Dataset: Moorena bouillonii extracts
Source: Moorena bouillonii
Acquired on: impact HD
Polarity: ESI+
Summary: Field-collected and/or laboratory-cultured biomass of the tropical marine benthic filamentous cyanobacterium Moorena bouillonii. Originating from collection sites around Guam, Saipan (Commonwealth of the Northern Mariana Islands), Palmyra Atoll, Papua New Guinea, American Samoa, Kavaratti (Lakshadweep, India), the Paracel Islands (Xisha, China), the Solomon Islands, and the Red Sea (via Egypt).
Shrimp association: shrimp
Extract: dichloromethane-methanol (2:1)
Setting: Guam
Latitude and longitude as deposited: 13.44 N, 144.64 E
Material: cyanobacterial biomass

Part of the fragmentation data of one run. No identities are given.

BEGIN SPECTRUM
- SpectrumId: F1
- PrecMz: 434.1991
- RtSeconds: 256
mz[380.210]=100.0,
mz[382.207]=32.0,
mz[398.221]=27.1,
mz[381.213]=24.7,
mz[344.232]=18.9,
mz[153.038]=14.3,
mz[400.218]=8.6,
mz[399.224]=6.4,
mz[345.234]=5.2,
mz[166.047]=5.0,
mz[383.210]=4.5,
mz[434.199]=4.3,
mz[338.161]=3.7,
mz[152.030]=3.4,
mz[416.187]=2.6,
mz[154.043]=2.2
END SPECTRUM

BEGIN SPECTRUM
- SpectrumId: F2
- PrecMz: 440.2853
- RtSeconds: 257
mz[404.306]=100.0,
mz[382.206]=96.1,
mz[383.209]=45.4,
mz[400.219]=27.4,
mz[405.310]=27.3,
mz[440.284]=26.5,
mz[384.207]=20.9,
mz[381.212]=19.5,
mz[153.037]=15.2,
mz[345.233]=12.9,
mz[401.221]=12.8,
mz[344.231]=12.7,
mz[438.197]=6.8,
mz[399.224]=6.2,
mz[346.233]=5.6,
mz[402.217]=5.1,
mz[385.208]=4.9,
mz[166.047]=4.9,
mz[154.041]=4.8,
mz[420.186]=4.6,
mz[406.312]=4.0,
mz[152.030]=3.0,
mz[341.161]=2.4,
mz[340.157]=2.4,
mz[167.051]=2.2,
mz[403.225]=2.0
END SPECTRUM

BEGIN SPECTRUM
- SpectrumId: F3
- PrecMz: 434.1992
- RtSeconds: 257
mz[380.210]=100.0,
mz[382.207]=33.0,
mz[398.221]=30.9,
mz[381.213]=26.1,
mz[344.231]=16.7,
mz[153.038]=11.6,
mz[400.218]=10.2,
mz[399.224]=7.1,
mz[383.209]=5.4,
mz[434.198]=4.9,
mz[345.234]=4.1,
mz[166.047]=4.1,
mz[416.187]=3.0,
mz[338.161]=2.9,
mz[152.029]=2.7
END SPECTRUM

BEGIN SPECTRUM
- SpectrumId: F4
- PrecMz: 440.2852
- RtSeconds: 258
mz[404.307]=100.0,
mz[382.207]=41.4,
mz[405.310]=26.4,
mz[383.210]=24.2,
mz[440.284]=20.4,
mz[400.219]=11.9,
mz[381.213]=11.5,
mz[384.208]=9.3,
mz[344.232]=5.4,
mz[153.037]=5.3,
mz[401.221]=5.0,
mz[345.234]=4.9,
mz[402.219]=3.6,
mz[406.315]=3.3,
mz[438.193]=2.3
END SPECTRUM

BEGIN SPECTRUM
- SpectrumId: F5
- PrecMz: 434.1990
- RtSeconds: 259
mz[380.210]=100.0,
mz[382.207]=31.3,
mz[398.221]=28.3,
mz[381.213]=26.0,
mz[344.231]=17.5,
mz[153.037]=12.3,
mz[400.218]=9.7,
mz[399.224]=6.4,
mz[383.210]=5.0,
mz[434.199]=4.7,
mz[166.047]=4.6,
mz[345.234]=4.3,
mz[152.030]=3.1,
mz[338.160]=3.0,
mz[416.188]=2.8,
mz[154.044]=2.0,
mz[418.184]=2.0
END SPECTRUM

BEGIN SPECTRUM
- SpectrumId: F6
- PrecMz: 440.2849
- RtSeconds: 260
mz[404.307]=100.0,
mz[405.310]=24.9,
mz[382.207]=18.2,
mz[383.210]=8.2,
mz[440.284]=7.2,
mz[400.218]=4.6,
mz[384.206]=4.2,
mz[406.314]=3.6,
mz[381.214]=3.3,
mz[153.038]=2.4,
mz[345.236]=2.2,
mz[401.221]=2.1
END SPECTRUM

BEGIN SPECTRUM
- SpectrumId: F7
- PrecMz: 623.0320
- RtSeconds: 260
mz[623.032]=100.0,
mz[540.004]=85.6,
mz[477.985]=29.4,
mz[558.015]=27.0,
mz[393.963]=19.1,
mz[455.983]=17.7,
mz[475.989]=17.5,
mz[415.966]=10.5,
mz[413.969]=10.1,
mz[541.008]=9.8,
mz[331.943]=9.8,
mz[351.951]=7.5,
mz[289.931]=5.9,
mz[457.978]=5.1
END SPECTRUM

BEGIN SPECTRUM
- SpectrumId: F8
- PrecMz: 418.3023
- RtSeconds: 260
mz[350.296]=100.0,
mz[364.313]=31.5,
mz[351.299]=23.7,
mz[120.075]=14.8,
mz[386.274]=13.9,
mz[365.316]=8.3,
mz[382.324]=7.4,
mz[400.291]=5.3,
mz[88.045]=4.6,
mz[388.271]=4.5,
mz[102.062]=3.6,
mz[418.302]=3.6,
mz[387.278]=3.4,
mz[352.303]=2.7
END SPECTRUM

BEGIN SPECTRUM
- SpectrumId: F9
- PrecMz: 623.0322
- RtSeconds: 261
mz[623.031]=100.0,
mz[540.004]=83.9,
mz[477.985]=31.1,
mz[558.015]=26.9,
mz[393.964]=18.5,
mz[475.990]=17.5,
mz[455.982]=16.4,
mz[415.966]=12.2,
mz[413.972]=11.5,
mz[331.943]=10.2,
mz[541.007]=10.0,
mz[351.950]=7.9,
mz[289.931]=6.4,
mz[457.979]=5.3,
mz[353.947]=4.2,
mz[269.924]=4.0,
mz[395.960]=3.9,
mz[478.984]=3.9,
mz[290.916]=3.7
END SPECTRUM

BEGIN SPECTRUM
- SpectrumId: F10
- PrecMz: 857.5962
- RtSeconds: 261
mz[404.307]=100.0,
mz[405.310]=24.5,
mz[440.285]=17.1,
mz[442.283]=5.1,
mz[441.289]=4.6,
mz[406.314]=3.0
END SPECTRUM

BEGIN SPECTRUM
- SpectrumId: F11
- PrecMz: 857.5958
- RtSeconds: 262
mz[404.307]=100.0,
mz[405.310]=25.3,
mz[440.284]=19.1,
mz[442.282]=5.3,
mz[441.287]=4.6,
mz[406.313]=2.9
END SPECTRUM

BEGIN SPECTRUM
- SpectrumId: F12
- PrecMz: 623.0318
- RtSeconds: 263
mz[623.032]=100.0,
mz[540.004]=90.5,
mz[477.985]=34.9,
mz[558.015]=27.3,
mz[475.989]=20.8,
mz[393.963]=19.9,
mz[455.983]=17.6,
mz[415.966]=11.8,
mz[413.970]=11.4,
mz[541.006]=10.8,
mz[331.944]=10.5,
mz[351.952]=6.1,
mz[457.977]=6.0,
mz[289.931]=5.7,
mz[353.947]=4.6,
mz[333.940]=3.9,
mz[290.914]=3.9
END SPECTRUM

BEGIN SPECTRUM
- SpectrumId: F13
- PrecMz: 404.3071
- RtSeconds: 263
mz[404.307]=100.0,
mz[364.312]=49.1,
mz[136.026]=33.3,
mz[365.318]=13.1,
mz[386.314]=11.6,
mz[105.041]=8.6,
mz[402.286]=8.2,
mz[346.340]=4.9,
mz[401.294]=4.9,
mz[137.028]=4.5,
mz[366.325]=4.0,
mz[105.005]=3.5
END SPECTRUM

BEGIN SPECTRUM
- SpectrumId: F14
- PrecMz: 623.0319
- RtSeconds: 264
mz[623.032]=100.0,
mz[540.004]=85.0,
mz[477.985]=33.2,
mz[558.015]=25.7,
mz[393.964]=17.5,
mz[475.990]=16.8,
mz[455.983]=15.1,
mz[415.966]=12.0,
mz[413.972]=10.7,
mz[541.007]=8.7,
mz[331.943]=8.5,
mz[351.951]=7.3,
mz[289.930]=6.5,
mz[457.979]=4.3,
mz[353.946]=4.3
END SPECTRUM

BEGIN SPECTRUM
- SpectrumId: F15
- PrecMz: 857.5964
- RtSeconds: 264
mz[404.307]=100.0,
mz[405.311]=24.4,
mz[440.285]=18.7,
mz[442.282]=5.0,
mz[441.288]=4.8,
mz[406.313]=2.9
END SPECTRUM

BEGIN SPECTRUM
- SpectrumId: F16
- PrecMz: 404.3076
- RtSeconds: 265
mz[404.310]=100.0,
mz[136.026]=70.6,
mz[364.314]=44.7,
mz[365.314]=17.8,
mz[386.311]=15.2,
mz[137.030]=10.7,
mz[366.322]=10.0,
mz[402.323]=6.7,
mz[105.041]=5.9,
mz[346.337]=4.5,
mz[387.312]=4.4,
mz[401.277]=3.6
END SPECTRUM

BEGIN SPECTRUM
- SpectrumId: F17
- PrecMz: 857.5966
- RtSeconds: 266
mz[404.307]=100.0,
mz[405.311]=24.5,
mz[440.285]=14.2,
mz[442.282]=4.3,
mz[441.289]=3.7,
mz[406.314]=2.9
END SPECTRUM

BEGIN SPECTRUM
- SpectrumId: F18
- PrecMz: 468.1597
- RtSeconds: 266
mz[414.172]=100.0,
mz[378.194]=70.2,
mz[416.169]=59.6,
mz[432.182]=41.3,
mz[415.176]=25.5,
mz[434.180]=25.0,
mz[380.192]=20.6,
mz[379.197]=15.7,
mz[153.038]=14.7,
mz[417.172]=9.4,
mz[468.158]=9.3,
mz[430.167]=9.1,
mz[433.186]=8.8,
mz[358.212]=6.2,
mz[452.148]=5.8,
mz[166.047]=5.4,
mz[418.167]=5.4,
mz[394.191]=5.0,
mz[450.148]=4.4,
mz[152.031]=4.0,
mz[105.042]=3.7,
mz[336.145]=3.7,
mz[342.216]=3.4,
mz[364.074]=2.6,
mz[435.183]=2.6,
mz[396.200]=2.5,
mz[381.194]=2.5,
mz[431.170]=2.2,
mz[372.124]=2.0
END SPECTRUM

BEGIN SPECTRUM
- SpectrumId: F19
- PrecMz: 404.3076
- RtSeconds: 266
mz[404.308]=100.0,
mz[136.026]=33.6,
mz[364.314]=29.3,
mz[365.319]=18.4,
mz[386.305]=17.6,
mz[105.042]=13.1,
mz[402.328]=8.7,
mz[402.281]=7.1,
mz[346.334]=7.0,
mz[366.320]=4.6,
mz[137.026]=4.2,
mz[162.041]=3.8
END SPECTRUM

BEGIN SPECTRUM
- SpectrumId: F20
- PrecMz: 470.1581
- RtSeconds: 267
mz[414.172]=100.0,
mz[378.194]=71.6,
mz[416.169]=63.0,
mz[432.181]=37.0,
mz[434.179]=22.5,
mz[380.192]=22.1,
mz[415.176]=21.9,
mz[153.038]=16.4,
mz[417.172]=15.1,
mz[379.197]=15.1,
mz[418.167]=12.9,
mz[468.155]=9.8,
mz[433.185]=9.2,
mz[470.156]=6.5,
mz[381.195]=5.7,
mz[152.030]=5.5,
mz[336.144]=5.4,
mz[166.046]=5.4,
mz[435.185]=5.1,
mz[436.177]=4.7,
mz[450.149]=4.7,
mz[452.149]=3.9,
mz[105.041]=3.4,
mz[342.217]=3.2,
mz[396.201]=3.2,
mz[364.073]=2.9,
mz[372.121]=2.6,
mz[358.213]=2.4,
mz[154.044]=2.4,
mz[394.189]=2.4,
mz[430.166]=2.0,
mz[431.169]=2.0
END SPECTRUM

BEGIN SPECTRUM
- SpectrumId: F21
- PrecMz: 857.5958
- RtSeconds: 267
mz[404.307]=100.0,
mz[405.311]=25.4,
mz[440.285]=13.9,
mz[442.283]=4.0,
mz[441.287]=3.7,
mz[406.313]=3.0
END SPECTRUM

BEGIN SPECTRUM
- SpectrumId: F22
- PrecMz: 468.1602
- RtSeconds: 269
mz[414.172]=100.0,
mz[378.194]=70.4,
mz[416.170]=64.8,
mz[432.182]=42.2,
mz[415.176]=30.3,
mz[434.180]=26.8,
mz[379.197]=17.7,
mz[380.192]=16.0,
mz[153.038]=13.4,
mz[433.186]=11.8,
mz[430.168]=9.8,
mz[417.173]=8.9,
mz[468.154]=8.9,
mz[450.147]=7.2,
mz[394.189]=6.6,
mz[166.047]=5.3,
mz[396.196]=5.3,
mz[418.167]=5.2,
mz[296.320]=5.2,
mz[358.213]=5.1,
mz[342.216]=4.7,
mz[152.030]=4.3,
mz[435.179]=3.7,
mz[431.171]=3.5,
mz[452.147]=3.1,
mz[466.151]=3.0,
mz[381.193]=2.9,
mz[406.221]=2.8,
mz[105.041]=2.3,
mz[154.045]=2.3,
mz[372.125]=2.2,
mz[454.147]=2.1
END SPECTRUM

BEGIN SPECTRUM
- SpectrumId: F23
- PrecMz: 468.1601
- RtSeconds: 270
mz[414.172]=100.0,
mz[378.194]=71.0,
mz[416.170]=53.1,
mz[432.182]=38.7,
mz[415.176]=25.8,
mz[434.180]=24.1,
mz[380.191]=22.6,
mz[379.198]=19.1,
mz[153.038]=16.9,
mz[468.156]=9.6,
mz[430.169]=8.9,
mz[433.185]=7.9,
mz[417.172]=7.8,
mz[166.047]=6.6,
mz[418.167]=5.7,
mz[336.144]=5.6,
mz[452.148]=5.2,
mz[105.041]=4.9,
mz[152.030]=4.5,
mz[396.201]=4.5,
mz[450.148]=4.3,
mz[406.221]=4.0,
mz[394.187]=4.0,
mz[381.194]=3.9,
mz[358.212]=3.5,
mz[342.217]=3.5,
mz[370.242]=3.4,
mz[435.181]=3.3,
mz[431.172]=2.6,
mz[296.320]=2.6,
mz[372.119]=2.5
END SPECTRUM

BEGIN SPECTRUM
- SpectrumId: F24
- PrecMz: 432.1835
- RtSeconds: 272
mz[396.205]=100.0,
mz[398.203]=31.5,
mz[360.227]=28.0,
mz[397.208]=24.5,
mz[169.034]=9.5,
mz[182.043]=9.3,
mz[361.231]=7.1,
mz[399.206]=4.8,
mz[432.183]=4.7,
mz[126.011]=3.3,
mz[170.040]=2.7,
mz[168.027]=2.3
END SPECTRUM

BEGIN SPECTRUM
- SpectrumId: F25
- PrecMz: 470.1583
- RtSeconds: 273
mz[414.172]=100.0,
mz[378.195]=67.9,
mz[416.170]=40.0,
mz[432.180]=31.9,
mz[415.174]=25.6,
mz[380.196]=23.9,
mz[408.218]=22.7,
mz[434.178]=20.2,
mz[153.038]=19.5,
mz[438.270]=19.3,
mz[379.198]=17.5,
mz[417.173]=15.7,
mz[433.184]=14.3,
mz[436.209]=12.7,
mz[372.243]=12.2,
mz[436.176]=9.3,
mz[418.172]=8.5,
mz[468.158]=8.0,
mz[470.159]=7.7,
mz[402.292]=7.4,
mz[435.179]=7.3,
mz[468.415]=7.1,
mz[381.191]=6.5,
mz[162.090]=6.4,
mz[394.194]=6.1,
mz[209.080]=5.7,
mz[342.211]=5.4,
mz[152.030]=5.4,
mz[396.195]=5.2,
mz[336.147]=5.2,
mz[370.242]=5.1,
mz[430.168]=5.0,
mz[372.122]=4.9,
mz[450.151]=4.8,
mz[119.058]=4.4,
mz[373.248]=4.4
END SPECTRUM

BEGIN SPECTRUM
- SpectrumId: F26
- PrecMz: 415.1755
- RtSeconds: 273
mz[335.245]=100.0,
mz[105.041]=36.9,
mz[293.196]=33.7,
mz[350.297]=29.6,
mz[336.248]=16.6,
mz[413.319]=14.6,
mz[109.073]=12.2,
mz[384.254]=10.7,
mz[97.035]=9.8,
mz[121.074]=9.6,
mz[396.352]=9.2,
mz[364.315]=7.5,
mz[235.193]=7.1,
mz[386.268]=6.8,
mz[382.322]=6.7,
mz[109.035]=6.2,
mz[348.279]=6.2,
mz[380.382]=5.5,
mz[119.059]=5.3,
mz[412.409]=4.7,
mz[413.259]=4.7,
mz[111.051]=4.6,
mz[95.055]=4.5,
mz[400.292]=4.5,
mz[120.054]=4.4,
mz[271.209]=4.3,
mz[185.110]=4.2,
mz[151.128]=4.0,
mz[147.092]=3.9,
mz[397.358]=3.8,
mz[120.076]=3.7,
mz[135.092]=3.7,
mz[236.191]=3.5,
mz[398.277]=3.5,
mz[201.106]=3.4,
mz[121.038]=3.4
END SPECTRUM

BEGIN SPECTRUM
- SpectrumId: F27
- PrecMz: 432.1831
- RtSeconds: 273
mz[396.205]=100.0,
mz[398.203]=32.5,
mz[397.208]=25.0,
mz[360.227]=22.4,
mz[169.034]=8.9,
mz[182.043]=8.2,
mz[361.231]=5.3,
mz[399.205]=5.1,
mz[432.183]=4.1,
mz[126.011]=3.2,
mz[170.041]=2.6,
mz[168.026]=2.4
END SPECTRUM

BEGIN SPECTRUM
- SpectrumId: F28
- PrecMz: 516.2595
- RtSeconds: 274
mz[398.275]=100.0,
mz[362.297]=83.3,
mz[444.303]=35.4,
mz[400.274]=30.4,
mz[399.278]=26.4,
mz[480.281]=25.0,
mz[363.300]=19.6,
mz[445.305]=7.9,
mz[481.283]=7.3,
mz[401.276]=5.2,
mz[482.280]=5.0,
mz[364.303]=3.0,
mz[434.252]=2.4
END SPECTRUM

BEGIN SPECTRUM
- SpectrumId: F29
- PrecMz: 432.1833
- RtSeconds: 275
mz[396.205]=100.0,
mz[398.203]=32.5,
mz[397.208]=25.7,
mz[360.227]=20.6,
mz[169.034]=9.1,
mz[182.043]=8.1,
mz[361.231]=5.2,
mz[399.205]=5.2,
mz[432.183]=4.3,
mz[126.011]=3.6,
mz[170.041]=2.5,
mz[168.026]=2.1
END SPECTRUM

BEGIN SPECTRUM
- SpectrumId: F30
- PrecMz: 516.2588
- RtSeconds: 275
mz[398.275]=100.0,
mz[362.297]=35.6,
mz[400.273]=30.8,
mz[399.279]=22.9,
mz[480.281]=21.4,
mz[444.302]=15.5,
mz[363.300]=9.6,
mz[482.278]=6.4,
mz[481.284]=4.5,
mz[401.277]=4.2,
mz[445.307]=3.1,
mz[434.253]=2.0
END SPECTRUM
